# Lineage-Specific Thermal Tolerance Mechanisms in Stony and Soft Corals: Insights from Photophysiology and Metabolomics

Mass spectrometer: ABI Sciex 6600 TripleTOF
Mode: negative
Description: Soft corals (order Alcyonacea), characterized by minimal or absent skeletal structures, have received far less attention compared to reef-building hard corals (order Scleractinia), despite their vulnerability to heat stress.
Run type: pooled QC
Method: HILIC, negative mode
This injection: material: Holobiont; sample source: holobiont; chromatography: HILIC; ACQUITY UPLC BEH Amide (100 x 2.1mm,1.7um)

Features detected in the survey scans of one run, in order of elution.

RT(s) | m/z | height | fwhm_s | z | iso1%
53 | 495.213 | 4.4e4 | 3 | - | -
53 | 493.213 | 3.7e4 | 3 | 1 | 25
53 | 875.533 | 1.7e4 | 8 | - | -
53 | 381.263 | 1.2e4 | 4 | - | -
53 | 243.765 | 9.0e3 | 10 | - | -
53 | 174.066 | 7.9e3 | 6 | - | -
53 | 411.979 | 7.7e3 | 3 | - | -
53 | 431.007 | 6.8e3 | 8 | - | -
53 | 350.098 | 6.6e3 | 9 | - | -
53 | 907.410 | 6.0e3 | 3 | - | -
53 | 265.965 | 4.7e3 | 4 | - | -
54 | 589.198 | 3.9e4 | 10 | - | -
54 | 397.294 | 3.2e4 | 4 | - | -
54 | 844.484 | 2.3e4 | 10 | - | -
54 | 339.119 | 1.8e4 | 6 | 1 | 25
54 | 281.996 | 1.7e4 | 10 | - | -
54 | 283.995 | 1.6e4 | 8 | - | -
54 | 293.173 | 1.0e4 | 3 | - | -
54 | 271.984 | 8.5e3 | 15 | - | -
54 | 465.033 | 8.2e3 | 11 | - | -
54 | 384.037 | 5.8e3 | 7 | - | -
54 | 171.138 | 5.4e3 | 4 | - | -
54 | 378.129 | 4.9e3 | 6 | - | -
54 | 824.501 | 4.8e3 | 7 | - | -
54 | 80.666 | 4.2e3 | 12 | - | -
54 | 160.842 | 4.0e3 | 7 | - | -
54 | 346.092 | 3.6e3 | 5 | - | -
55 | 365.099 | 2.2e4 | 5 | - | -
55 | 368.132 | 1.6e4 | 3 | - | -
55 | 417.145 | 1.3e4 | 3 | - | -
55 | 463.031 | 1.0e4 | 7 | - | -
55 | 345.082 | 8.7e3 | 6 | - | -
55 | 375.226 | 7.1e3 | 6 | - | -
55 | 240.750 | 5.1e3 | 10 | - | -
55 | 822.491 | 5.0e3 | 7 | - | -
55 | 649.227 | 4.8e3 | 7 | - | -
55 | 379.242 | 4.0e3 | 6 | - | -
55 | 810.454 | 2.8e3 | 4 | - | -
55 | 239.969 | 2.1e4 | 5 | - | -
55 | 415.143 | 1.3e4 | 3 | - | -
55 | 273.221 | 1.0e4 | 3 | - | -
55 | 351.083 | 7.4e3 | 7 | - | -
55 | 364.049 | 5.7e3 | 8 | - | -
55 | 471.159 | 5.6e3 | 4 | - | -
55 | 826.512 | 3.1e3 | 8 | - | -
56 | 874.526 | 2.2e4 | 12 | - | -
56 | 237.971 | 2.1e4 | 6 | - | -
56 | 178.843 | 2.0e4 | 11 | - | -
56 | 180.841 | 1.8e4 | 14 | - | -
56 | 418.184 | 1.2e4 | 8 | - | -
56 | 411.236 | 1.1e4 | 4 | - | -
56 | 474.133 | 9.5e3 | 5 | - | -
56 | 381.093 | 9.1e3 | 19 | - | -
56 | 937.511 | 8.3e3 | 5 | 1 | 56
56 | 271.205 | 7.2e3 | 4 | - | -
56 | 262.060 | 4.9e3 | 6 | - | -
56 | 216.016 | 4.5e3 | 5 | - | -
56 | 309.106 | 3.9e3 | 10 | - | -
56 | 284.076 | 3.4e3 | 6 | - | -
56 | 222.763 | 2.5e3 | 5 | - | -
57 | 322.106 | 2.3e4 | 5 | - | -
57 | 447.116 | 1.4e4 | 5 | - | -
57 | 383.108 | 1.0e4 | 69 | - | -
57 | 182.824 | 5.8e3 | 11 | - | -
57 | 703.195 | 5.5e3 | 13 | - | -
57 | 265.178 | 4.9e3 | 4 | - | -
57 | 274.091 | 4.3e3 | 4 | - | -
57 | 449.113 | 4.2e3 | 4 | - | -
57 | 244.080 | 4.2e3 | 21 | - | -
57 | 862.493 | 3.8e3 | 7 | - | -
57 | 219.072 | 3.7e3 | 4 | - | -
57 | 567.207 | 3.4e3 | 4 | - | -
57 | 297.171 | 2.2e4 | 4 | - | -
57 | 419.254 | 1.8e4 | 4 | 1 | 22
57 | 213.051 | 1.4e4 | 5 | - | -
57 | 266.980 | 1.4e4 | 4 | - | -
57 | 850.511 | 1.3e4 | 11 | - | -
57 | 845.488 | 1.2e4 | 9 | - | -
57 | 295.227 | 1.0e4 | 7 | - | -
57 | 834.456 | 8.6e3 | 5 | 1 | 53
57 | 267.195 | 7.3e3 | 6 | - | -
57 | 291.096 | 6.8e3 | 6 | - | -
57 | 299.257 | 6.5e3 | 3 | - | -
57 | 701.195 | 5.2e3 | 13 | - | -
57 | 158.045 | 5.1e3 | 4 | - | -
57 | 276.046 | 4.7e3 | 3 | - | -
57 | 912.500 | 4.6e3 | 4 | - | -
57 | 595.126 | 4.0e3 | 6 | - | -
58 | 1037.478 | 1.9e4 | 13 | 1 | 52
58 | 264.981 | 1.4e4 | 4 | - | -
58 | 275.071 | 1.1e4 | 13 | - | -
58 | 885.480 | 8.6e3 | 10 | 1 | 79
58 | 838.487 | 6.7e3 | 10 | - | -
58 | 267.196 | 6.0e3 | 4 | - | -
58 | 348.185 | 5.0e3 | 14 | - | -
58 | 1035.464 | 3.9e3 | 4 | - | -
58 | 780.584 | 3.2e3 | 9 | - | -
59 | 361.236 | 4.1e4 | 6 | 1 | 21
59 | 757.505 | 4.1e4 | 24 | - | -
59 | 687.197 | 3.8e4 | 4 | 1 | 29
